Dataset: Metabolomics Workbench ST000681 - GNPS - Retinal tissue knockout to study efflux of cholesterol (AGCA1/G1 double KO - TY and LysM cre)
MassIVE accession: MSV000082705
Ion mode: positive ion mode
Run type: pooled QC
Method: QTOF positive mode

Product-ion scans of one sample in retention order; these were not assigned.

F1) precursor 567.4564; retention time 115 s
strong (>30%): 337.2050 443.2533 502.3283 517.3772
medium (5-30%): 59.0619 319.1913 379.2511 458.2915 502.2879 567.4606
weak (<5%): 133.0660 251.1902 298.2673 298.2812 326.1304 338.2179 351.2145 355.2103 360.2142 361.3080 366.2589 377.2416 379.2185 413.2489 459.2419 480.3369 485.3574 499.3830 500.3040 502.3961 509.3833 517.1387 517.2510 517.3077 526.2377 549.4516

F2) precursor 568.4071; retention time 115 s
strong (>30%): 510.3569
medium (5-30%): 184.0723 492.3459 502.3267 517.3828 568.4113
weak (<5%): 104.1069 337.2055 443.2579

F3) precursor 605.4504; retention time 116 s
strong (>30%): 510.3569
medium (5-30%): 184.0720 325.2141 492.3478 568.4098 575.4651 593.3764 593.4743
weak (<5%): 277.2178 279.2313 502.3315 508.7158 517.3730 517.3948 557.4632 558.4581

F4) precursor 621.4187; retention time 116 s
strong (>30%): 510.3576 621.4229
medium (5-30%): 325.2115 492.3479 568.4080 593.3867 605.4414
weak (<5%): 184.0741 327.2892 443.2586 475.3233 502.3199 517.3691 517.3942 557.4537 558.4535 558.4796 567.2529 567.4428 568.3653 575.4721 593.3399 593.4574 593.4871 605.2344 605.3375 605.3621 605.4106 605.4817

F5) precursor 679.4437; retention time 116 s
strong (>30%): 510.3548 621.4194
medium (5-30%): 325.2121 605.4360 679.4395
weak (<5%): 184.0725 301.1425 401.1988 492.3480 517.3777 557.4517 567.4365 568.4036 575.4620 593.3552 593.3870 593.4748 605.3421 605.3699 605.4764 621.3174

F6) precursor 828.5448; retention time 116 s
strong (>30%): 828.5455
medium (5-30%): 510.3579 621.4205 679.4395
weak (<5%): 104.1075 301.1342 325.2116 401.1999 463.2165 489.2361 492.2755 492.3494 532.3346 548.2963 548.3195 566.3166 568.4129 605.3157 605.4500 619.4349 621.3341 679.3576

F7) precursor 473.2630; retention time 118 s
strong (>30%): 149.0230 325.2104 473.2626
medium (5-30%): 59.0616 303.1422 303.2322
weak (<5%): 135.1190 146.9798 157.0966 173.0880 181.0445 181.0844 183.1167 184.0709 199.1489 205.0835 211.1538 219.0674 226.1848 239.1924 242.1879 267.2120 279.0913 279.1526 285.2195 303.1702 307.2903 308.2522 319.2054 321.2273 325.1563 325.2589 325.2881

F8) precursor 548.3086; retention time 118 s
strong (>30%): 473.2632 531.2736 532.3385
medium (5-30%): 119.0849 184.0723 263.1259 327.2889 397.1977 530.3600
weak (<5%): 59.0616 104.1062 133.0644 146.9803 235.1481 307.1153 411.1805 429.2411 489.2351 531.3845

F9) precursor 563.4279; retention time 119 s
strong (>30%): 473.2624 531.2744 532.3334 548.3695 563.4255
medium (5-30%): 184.0738 263.1257 339.2468 489.2360 530.3599 548.2948
weak (<5%): 119.0851 133.0630 235.1472 243.1004 283.1872 307.1163 327.2928 365.3021 397.2000 411.1759 503.2669 546.6531

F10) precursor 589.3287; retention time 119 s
strong (>30%): 548.3701 563.4278 589.3276
medium (5-30%): 59.0622 339.2463 473.2644 531.2744 532.3390 548.3082
weak (<5%): 184.0717 263.1293 283.1871 311.2581 327.2875 397.1983 489.2282 503.2602 530.3640 545.4395 561.6264 563.2402 563.3052 563.3497 587.4555

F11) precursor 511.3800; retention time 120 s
strong (>30%): 184.0730 493.3485 508.3774
medium (5-30%): 104.1073 185.0756 377.0915 433.1521 455.1335 489.2180 506.3637
weak (<5%): 86.0977 105.1102 124.9997 321.0289 328.2917 509.7337

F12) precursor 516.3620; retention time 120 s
strong (>30%): 511.3607
medium (5-30%): 184.0728 185.0759 493.3536 508.3800 516.3636
weak (<5%): 124.9990 328.2933 455.1362 457.2934 511.1953

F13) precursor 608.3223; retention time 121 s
strong (>30%): 471.2852 511.3597 530.3588 608.3280
medium (5-30%): 184.0712 493.3519 516.3627
weak (<5%): 88.1128 104.1094 146.9792 185.0752 198.9701 277.2108 279.2337 301.1378 302.1506 327.2833 328.2938 329.2359 401.3487 455.1383 457.2867 463.2145 463.2386 489.2275 492.2867 508.3728 509.7703 511.2009 513.3424 516.2174 530.4530 548.2965 555.4389 573.4498 591.4678

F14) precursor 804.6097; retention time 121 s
strong (>30%): 614.4820 804.6063
medium (5-30%): 415.2559 591.3619 651.5306
weak (<5%): 89.0604 133.0855 177.1113 221.1357 274.2727 309.2009 316.2865 353.2263 371.2264 451.2250 471.2947 473.2658 509.1971 511.3596 530.3566 532.3441 579.4883 595.2592 597.4648 608.3292 614.3426 614.4205 651.2924 651.3178 651.3649 651.4239 651.4688 787.5974

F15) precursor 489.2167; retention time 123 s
strong (>30%): 283.1753 321.0290 377.0914 433.1551 482.4061 489.2170
medium (5-30%): 147.0195 165.0303 177.1120 465.3764
weak (<5%): 133.0848 147.1156 175.0142 195.1219 223.0535 239.1473 241.0611 244.9963 254.9801

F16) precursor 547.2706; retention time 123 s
strong (>30%): 547.2708
medium (5-30%): 59.0623 321.0291 377.0923 433.1551 489.2153
weak (<5%): 146.9794 147.0213 165.0317 241.0659 283.1764 465.3782 482.4055 488.2823 489.3666

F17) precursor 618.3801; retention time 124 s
strong (>30%): 618.3796
medium (5-30%): 88.1125 576.3259
weak (<5%): 531.2753 547.2706 570.4589 616.4105

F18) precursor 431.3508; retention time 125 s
strong (>30%): 195.1228 377.3276 394.3549
medium (5-30%): 177.1127 191.1824 289.2516 352.3281 413.3367
weak (<5%): 59.0625 133.0837 133.0991 143.1165 147.0778 151.0961 239.1490 299.2366 352.2602 394.2604 403.3646 421.2310 421.2850 421.3239 421.3435 421.3534

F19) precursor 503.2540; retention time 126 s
strong (>30%): 443.3348
medium (5-30%): 403.3595 413.3471 431.3522 449.3635 466.3918
weak (<5%): 173.1334 279.2290 313.1191 377.3202 394.3462 394.3608 395.3347 431.2722 431.4193 447.1878 466.3399 503.2482

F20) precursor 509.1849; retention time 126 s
strong (>30%): 443.3356
medium (5-30%): 104.1058 223.0529 403.3561 413.3416 431.3428 449.3635 453.1347 503.2647 503.3386 509.1872
weak (<5%): 105.1104 124.9985 184.0750 185.0780 279.2353 313.1186 377.3276 379.0954 380.1025 394.3536 395.3344 397.0568 421.3238 431.2577 431.2855 431.3696 431.4195 436.1519 447.1914 453.1137 466.3228 466.3789 466.4026 492.2305 503.4126

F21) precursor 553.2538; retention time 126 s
strong (>30%): 184.0734 524.3748 553.2578
weak (<5%): 124.9998 341.3042 419.1872 455.1349 456.1407 497.3497 506.3620 512.2047 551.4977

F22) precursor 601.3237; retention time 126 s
strong (>30%): 553.2578
medium (5-30%): 71.0616 524.3727 567.2357 601.3273
weak (<5%): 184.0735 419.1759 455.1438 456.1404 512.1989 553.4010 567.2675 567.4804

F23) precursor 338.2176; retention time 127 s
strong (>30%): 59.0631 191.1791 289.2520
medium (5-30%): 60.0670 60.0827 88.1145 101.0591 135.1157 149.0261 149.1314 231.1614 289.2044 307.1742 307.2071 307.2192 321.1899 324.2169 324.2401 324.2907
weak (<5%): 57.0345 87.0443 115.0756 121.1066 131.0647 133.1045 147.1175 159.0682 173.1126 203.1288 249.1677 271.1914 279.1758 293.1984 307.1866 324.1927 324.2632

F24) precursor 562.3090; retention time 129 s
strong (>30%): 119.0855 263.1266 531.2753
medium (5-30%): 133.0638 397.2045 411.1804 548.2966
weak (<5%): 74.0973 117.0690 129.0553 135.0795 157.1030 199.1047 207.1007 217.1230 235.1493 243.1035 261.1123 307.1188 503.2577 545.4095 548.3475

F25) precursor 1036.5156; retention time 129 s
strong (>30%): 531.2745 548.3007 589.3279 1036.5094
medium (5-30%): 119.0854 397.1963 632.3926
weak (<5%): 133.0640 263.1254 307.1162 411.1775 506.3635 532.2750 547.2655

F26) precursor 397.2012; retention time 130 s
strong (>30%): 301.1387 386.3997
medium (5-30%): 119.0847 301.2098 314.2115 397.2011
weak (<5%): 133.0630 135.0807 149.0226 197.1281 199.1131 205.0857 263.1266 279.1664 296.2065 298.3410 298.3551 313.2039 319.2743 331.2152 332.2170 337.2792 369.2556 369.2936 380.2451 386.2946

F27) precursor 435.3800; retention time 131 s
strong (>30%): 428.3754
medium (5-30%): 59.0622 301.1398 369.2998 386.3980 435.3804
weak (<5%): 301.2160 314.2103 332.2191 375.3257 379.1010 393.3450 397.1991 397.2736 427.0104 428.2410 428.3223

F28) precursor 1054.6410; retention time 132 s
strong (>30%): 524.3713 672.5270 716.5540
medium (5-30%): 184.0723 503.3030 1054.6410
weak (<5%): 133.0849 177.1110 415.2577 459.2815 506.3589 511.2001 656.4345 699.5168

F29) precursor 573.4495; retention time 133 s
strong (>30%): 151.0966 184.0737 333.3026 350.3259 455.1304 496.3430 511.1989 523.3287 523.3624 523.4429 552.4087
medium (5-30%): 185.0722 279.1552 279.2255 313.2037 314.2102 331.2118 332.2193 455.1519 463.3032 469.4150 471.1857 471.2168 478.3271 494.2324 494.3542 494.3743 505.4102 505.4338 513.3142 523.2820 524.3782 535.3902 552.2593 552.3255 555.4500

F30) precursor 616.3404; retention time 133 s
strong (>30%): 552.4050 573.4299
medium (5-30%): 184.0715 333.2970 350.3297 453.3600 455.1369 471.1929 494.3604 496.3421 511.1962 523.3266 523.3556 523.4044 523.4385 552.4513 555.4378 557.1578 573.3553 581.4146 591.4283 616.3364
weak (<5%): 86.0722 151.0946 213.1118 313.2060 314.2107 337.2377 338.2423 469.3615 514.2976 517.4299 532.1574 535.2801 552.2460 574.4155

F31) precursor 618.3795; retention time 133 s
strong (>30%): 616.1763 616.4636 618.3810
medium (5-30%): 88.1131 496.3480 511.2000 523.3561 557.1581 573.3488 573.4283 616.3393
weak (<5%): 184.0720 333.3067 337.2339 338.2428 339.2473 340.2481 350.3239 441.3210 453.3654 455.1405 455.3484 469.3591 494.3553 505.4322 523.4315 532.1733 552.3898 552.4145 556.4249 558.4573 573.2817 575.4247 581.3954 591.4247 599.4265

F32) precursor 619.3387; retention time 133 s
strong (>30%): 616.1813 616.4664
medium (5-30%): 88.1127 496.3394 523.3445 531.2751 552.4203 557.1666 573.4327
weak (<5%): 89.1151 119.0870 333.2995 337.2421 338.2538 350.3253 397.2006 453.3612 455.1364 469.3411 505.4273 511.1890 511.2185 523.2674 523.3845 523.4227 555.4335 559.3679 573.3542 575.4340 576.4547 577.4407 583.4195 591.4270 601.4246 616.3277 616.3589

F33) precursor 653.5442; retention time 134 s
strong (>30%): 628.5017
medium (5-30%): 59.0621 415.2533 546.3536 552.4370 641.4659 653.5493
weak (<5%): 123.0903 313.2045 314.2094 331.2213 332.2187 371.2232 487.2847 524.3694 525.3815 552.4592 611.4556 611.4870 618.4799 619.5000 626.5052 628.3712 641.2943 641.3856

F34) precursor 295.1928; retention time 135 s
strong (>30%): 274.2727 295.1971
medium (5-30%): 56.9683 119.0195 127.0902 133.0683 161.1007 175.1127 204.1152 215.0956 257.2799 274.1665 274.1729 274.1975 277.2127
weak (<5%): 87.0477 127.0433 131.9628 135.1103 149.0216 150.0943 151.1067 152.0642 155.0875 162.1046 197.0897 202.0806 211.1283 221.1118 239.1653 257.1519

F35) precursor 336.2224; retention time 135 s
strong (>30%): 149.0229 313.2072 331.2172
medium (5-30%): 205.0852 274.2754 295.1936 313.1547 327.2303
weak (<5%): 137.0956 151.0946 169.0814 187.0993 189.1295 197.1859 239.1877 243.1269 274.1852 277.2102 277.2201 295.1054 295.1617 295.2302 295.2465 295.2781 295.3024 312.2264 313.1406 313.2560 318.9775

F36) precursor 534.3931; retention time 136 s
strong (>30%): 184.0730 524.3751
medium (5-30%): 124.9993 341.3052 506.3614 534.3932
weak (<5%): 104.1052 163.0164 166.0630 258.1108 447.2893

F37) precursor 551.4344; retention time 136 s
strong (>30%): 184.0726 506.3616 524.3729 534.3939
medium (5-30%): 119.0870 313.2028 341.3044 534.2946 551.4303
weak (<5%): 59.0641 104.1074 120.0854 125.0005 133.0637 136.0814 185.0727 237.1608 238.1602 258.1058 295.2050 310.1412 311.3006 331.2126 447.2769 447.2999 507.3742 517.3816 534.4644

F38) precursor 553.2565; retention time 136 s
strong (>30%): 184.0736 524.3706 553.2519
medium (5-30%): 313.2043 331.2179 341.3059 506.3602 534.2957 534.3920 551.3836 551.4274
weak (<5%): 59.0611 119.0847 133.0646 185.0732 237.1641 331.2374 368.3318 419.1819 447.2854 447.3021 495.3466 497.3465 507.3571 507.3983 515.4323 517.3728 517.3872 521.2556 522.2781 533.3773 533.4535 534.3460 551.2324 551.4744 551.5089

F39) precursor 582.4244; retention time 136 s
strong (>30%): 524.3719
medium (5-30%): 184.0726 506.3618 553.2578 582.4262
weak (<5%): 104.1072 551.4153

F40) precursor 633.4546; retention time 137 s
strong (>30%): 617.4769 633.4568
medium (5-30%): 524.3722 573.4147 584.4702 615.4569
weak (<5%): 337.2371 355.2809 371.2277 526.3790 573.3422 591.4258 617.1711
